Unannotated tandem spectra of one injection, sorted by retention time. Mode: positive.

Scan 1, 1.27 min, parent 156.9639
106.9981:100;116.0030:94;146.0056:57;97.9925:55;133.9774:39;136.9981:25;125.0120:20;106.9645:17;107.9961:15;116.9725:15;139.9781:15;147.0013:14;113.9604:14;124.0240:13;142.9876:11;132.0199:11;137.0291:10;117.0038:9;115.9676:9;137.9977:8;131.0475:8;152.9902:8

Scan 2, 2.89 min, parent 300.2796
300.2765:100;225.1207:8;140.1525:8;140.1360:7;240.9891:6;257.9798:5;273.0359:5;240.9234:5;162.9706:4;200.2076:4;216.9862:4;239.1226:4;285.0254:4;254.9242:4;219.1052:4;263.7318:4;110.1078:4;229.0648:4;236.9424:4;264.2265:4;223.9354:4;264.7314:4

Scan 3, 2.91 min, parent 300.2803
300.2772:100;140.1419:6;263.7327:2;141.1464:1;275.2456:1;235.1633:1;223.1306:1;275.1955:1;293.9112:1;257.2402:1;298.3134:1;171.1249:1;197.9738:1;219.9785:1;168.0613:1;270.1447:1;139.0732:1;165.0741:1;229.9456:1;284.7470:1;142.1484:1;237.9948:1

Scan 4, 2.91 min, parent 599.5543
599.5482:100;460.4138:18;140.1429:17;348.2848:16;486.4276:14;487.4192:8;488.4279:8;520.5056:7;282.0966:7;346.1698:7;349.2130:6;578.5552:6;529.5078:6;540.9825:6;597.2064:6;464.8722:6;594.0635:6;108.9500:6;461.4008:6;528.4890:6;418.7879:6;374.2997:5

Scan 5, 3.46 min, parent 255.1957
255.1923:100;216.9273:16;207.1747:14;178.9449:12;220.0372:12;231.0361:11;237.0282:11;234.9362:10;189.0465:10;133.0970:9;197.9778:9;218.9403:9;109.8825:9;165.0941:9;169.1206:9;217.9313:9;167.1411:9;127.0143:8;234.0591:8;140.9571:8;179.9634:8;190.9312:8

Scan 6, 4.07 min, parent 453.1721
453.1660:100;297.1715:4;437.2166:4;209.1021:4;279.3349:4;242.9170:4;373.0067:4;430.8848:4;312.8682:3

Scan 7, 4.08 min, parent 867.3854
453.1658:100;454.1699:38;455.1689:14;456.1715:5;437.1911:3;792.6773:2;784.8292:2;294.1325:2;426.2699:2;414.2985:2;453.3374:2;690.1328:2;453.7039:2;449.2972:2;457.1359:2;454.0500:1

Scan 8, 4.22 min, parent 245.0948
236.0878:100;227.0824:97;169.0499:55;245.0932:50;135.0787:45;160.0455:41;178.0537:40;156.0390:23;214.0716:22;202.0369:17;154.9959:17;233.0476:16;181.0698:13;206.1998:13;107.9695:12;227.1232:12;227.1861:12;237.0852:12;111.0226:12;119.0852:11;133.0971:11;201.0027:11

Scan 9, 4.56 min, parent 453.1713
453.1658:100;324.8377:3;432.6964:3;341.2506:3;317.9158:3;290.9294:3;411.3506:3;371.2599:3;318.8569:2;329.8973:2;356.8939:2;389.4128:2;396.4156:2;451.3548:2;298.9138:2;352.4222:2;264.8513:2;303.8582:2;320.9644:2;392.3326:2;378.9889:2;404.9853:2

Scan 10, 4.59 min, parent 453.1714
453.1673:100;385.9445:7;409.2300:7;409.8825:7;413.0073:6;273.9358:6;380.8781:6;275.8564:6;451.2274:6;387.3965:6;107.9714:5;308.8817:5

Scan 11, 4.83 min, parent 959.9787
791.7978:100;769.1123:93;107.9650:84;706.3152:81;860.2673:81;863.1886:79;905.7868:78;135.0536:76;804.8500:74;779.6523:72;872.1469:72;882.2388:72;811.0052:67;812.6611:67;292.1118:66;732.6392:66;627.2337:64;713.7454:64;438.1952:62;848.7764:62;835.1354:60;871.2713:60

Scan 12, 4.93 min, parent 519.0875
485.2465:100;439.1920:89;438.1913:87;407.8508:86;266.9483:71;308.0153:71;421.1863:71;497.7839:71;491.2452:69;446.8250:67;243.8862:66;404.8457:66;498.4931:66;516.2776:64;301.8843:63;407.1878:63;480.4836:63;393.3075:61;453.2470:61;417.8313:60;261.1076:59;461.8854:59

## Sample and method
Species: Cyanobacteria
Mass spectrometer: maXis
Preparation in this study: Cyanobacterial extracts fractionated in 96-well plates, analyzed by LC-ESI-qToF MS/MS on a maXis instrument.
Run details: method: LC-ESI-qToF MS/MS, maXis
Data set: Cyanobacteria
